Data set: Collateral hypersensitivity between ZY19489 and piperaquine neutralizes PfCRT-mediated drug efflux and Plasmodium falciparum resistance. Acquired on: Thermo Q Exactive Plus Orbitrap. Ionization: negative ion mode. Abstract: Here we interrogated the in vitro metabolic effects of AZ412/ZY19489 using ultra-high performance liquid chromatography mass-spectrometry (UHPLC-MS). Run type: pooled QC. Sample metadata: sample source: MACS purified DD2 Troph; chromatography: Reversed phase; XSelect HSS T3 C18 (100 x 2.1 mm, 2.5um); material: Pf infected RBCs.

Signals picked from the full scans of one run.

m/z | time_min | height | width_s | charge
270.208 | 20.48 | 4.9e6 | 5 | 1
369.277 | 20.48 | 1.9e6 | 6 | 1
272.223 | 20.50 | 6.8e5 | 5 | 1
463.319 | 20.50 | 2.4e6 | 6 | 1
389.259 | 20.50 | 1.2e6 | 8 | 1
413.303 | 20.51 | 4.7e6 | 9 | 1
423.324 | 20.51 | 2.1e6 | 6 | 1
568.543 | 20.52 | 1.0e6 | 8 | 1
353.282 | 20.57 | 9.5e5 | 10 | 1
265.148 | 20.58 | 4.3e6 | 4 | 1
357.277 | 20.58 | 1.2e6 | 6 | 1
399.287 | 20.59 | 6.2e6 | 6 | 1
302.234 | 20.59 | 9.1e5 | 5 | 1
354.266 | 20.61 | 7.1e5 | 6 | 1
269.213 | 20.63 | 8.0e5 | 6 | 1
343.297 | 20.66 | 1.8e6 | 5 | 1
404.282 | 20.67 | 1.2e6 | 5 | 1
453.371 | 20.69 | 3.8e6 | 6 | 1
362.235 | 20.69 | 7.6e5 | 5 | 1
340.214 | 20.70 | 1.4e6 | 5 | 1
280.192 | 20.70 | 1.2e6 | 6 | 1
425.303 | 20.72 | 1.4e6 | 7 | 1
344.245 | 20.72 | 1.1e6 | 6 | 1
359.256 | 20.73 | 8.2e5 | 5 | 1
365.282 | 20.73 | 7.4e5 | 6 | 1
340.250 | 20.74 | 3.6e6 | 5 | 1
463.319 | 20.77 | 1.2e6 | 6 | 1
283.265 | 20.78 | 2.3e6 | 18 | 1
298.203 | 20.78 | 1.0e6 | 5 | 1
481.402 | 20.79 | 9.6e5 | 14 | 1
421.308 | 20.84 | 7.9e5 | 9 | 1
427.282 | 20.85 | 8.3e5 | 9 | 1
328.250 | 20.88 | 7.7e5 | 6 | 1
284.224 | 20.90 | 1.1e6 | 5 | 1
309.175 | 20.90 | 7.4e5 | 4 | 1
385.308 | 20.91 | 2.6e6 | 5 | 1
438.360 | 20.91 | 1.9e6 | 8 | 1
386.292 | 20.91 | 1.7e6 | 5 | 1
412.272 | 20.91 | 1.7e6 | 5 | 1
455.387 | 20.91 | 8.5e5 | 6 | 1
441.334 | 20.99 | 1.5e6 | 11 | 1
311.169 | 21.02 | 1.2e6 | 7 | 1
449.303 | 21.05 | 1.1e6 | 5 | 1
457.402 | 21.05 | 1.0e6 | 22 | 1
284.224 | 21.10 | 6.5e6 | 5 | 1
390.249 | 21.10 | 6.9e5 | 5 | 1
421.308 | 21.11 | 8.2e5 | 6 | 1
371.293 | 21.20 | 2.0e6 | 5 | 1
443.387 | 21.22 | 8.2e5 | 6 | 1
431.342 | 21.25 | 7.1e5 | 12 | 1
296.224 | 21.26 | 1.3e6 | 5 | 1
455.387 | 21.27 | 4.8e6 | 6 | 1
400.308 | 21.28 | 2.2e6 | 6 | 1
354.266 | 21.30 | 1.3e6 | 8 | 1
270.208 | 21.30 | 7.5e5 | 5 | 1
438.360 | 21.34 | 5.1e6 | 7 | 1
481.402 | 21.34 | 1.8e6 | 7 | 1
344.245 | 21.37 | 5.1e6 | 5 | 1
293.180 | 21.37 | 2.3e6 | 5 | 1
284.224 | 21.37 | 9.6e5 | 6 | 1
401.303 | 21.39 | 7.9e5 | 8 | 1
397.308 | 21.40 | 1.7e6 | 8 | 1
325.185 | 21.41 | 1.3e6 | 7 | 1
457.402 | 21.41 | 9.8e5 | 14 | 1
283.240 | 21.42 | 3.2e6 | 6 | 1
413.376 | 21.45 | 4.6e6 | 7 | 1
428.350 | 21.45 | 1.8e6 | 5 | 1
272.224 | 21.49 | 2.3e6 | 5 | 1
415.319 | 21.54 | 1.4e6 | 7 | 1
400.308 | 21.55 | 6.3e6 | 5 | 1
374.235 | 21.55 | 8.6e5 | 6 | 1
371.293 | 21.56 | 1.6e6 | 5 | 1
493.329 | 21.56 | 9.2e5 | 5 | 1
469.366 | 21.58 | 7.2e5 | 18 | 1
674.185 | 21.62 | 3.6e6 | 7 | 1
646.190 | 21.62 | 3.1e6 | 7 | 1
319.229 | 21.65 | 1.1e6 | 8 | 1
425.303 | 21.68 | 7.1e5 | 5 | 1
290.177 | 21.69 | 8.8e5 | 5 | 1
427.319 | 21.69 | 8.1e5 | 14 | 1
413.376 | 21.71 | 7.6e6 | 8 | 1
475.393 | 21.71 | 1.4e6 | 8 | 1
272.224 | 21.71 | 1.2e6 | 6 | 1
455.423 | 21.71 | 1.1e6 | 9 | 1
481.402 | 21.72 | 1.5e6 | 7 | 1
397.308 | 21.75 | 9.2e5 | 9 | 1
457.402 | 21.76 | 3.4e6 | 9 | 1
433.358 | 21.76 | 8.1e5 | 8 | 1
438.360 | 21.79 | 1.1e7 | 7 | 1
469.438 | 21.79 | 1.4e6 | 8 | 1
432.386 | 21.82 | 1.1e6 | 11 | 1
355.297 | 21.84 | 8.2e5 | 6 | 1
415.319 | 21.85 | 4.0e6 | 6 | 1
391.275 | 21.85 | 1.2e6 | 6 | 1
284.224 | 21.89 | 4.1e6 | 6 | 1
483.381 | 21.93 | 1.6e6 | 5 | 1
427.391 | 21.95 | 3.1e7 | 6 | 1
489.409 | 21.95 | 5.3e6 | 6 | 1
488.413 | 21.95 | 1.2e6 | 6 | -
533.415 | 21.95 | 9.9e5 | 6 | 1
509.394 | 21.95 | 7.9e5 | 8 | 1
254.249 | 21.96 | 1.6e6 | 7 | 1
354.266 | 21.99 | 8.7e5 | 10 | 1
455.423 | 22.00 | 3.4e6 | 10 | 1
389.292 | 22.05 | 1.4e6 | 8 | 1
413.376 | 22.10 | 1.0e7 | 6 | 1
475.393 | 22.10 | 1.4e6 | 6 | 1
483.381 | 22.13 | 2.0e6 | 6 | 1
455.387 | 22.13 | 7.9e5 | 21 | -
413.304 | 22.16 | 7.6e5 | 6 | 1
385.345 | 22.19 | 8.4e5 | 6 | 1
255.234 | 22.21 | 6.9e6 | 4 | -
256.237 | 22.24 | 1.2e6 | 9 | 1
417.324 | 22.26 | 7.4e5 | 11 | -
427.391 | 22.45 | 3.5e7 | 6 | 1
254.249 | 22.45 | 2.2e6 | 6 | 1
533.415 | 22.45 | 9.3e5 | 6 | 1
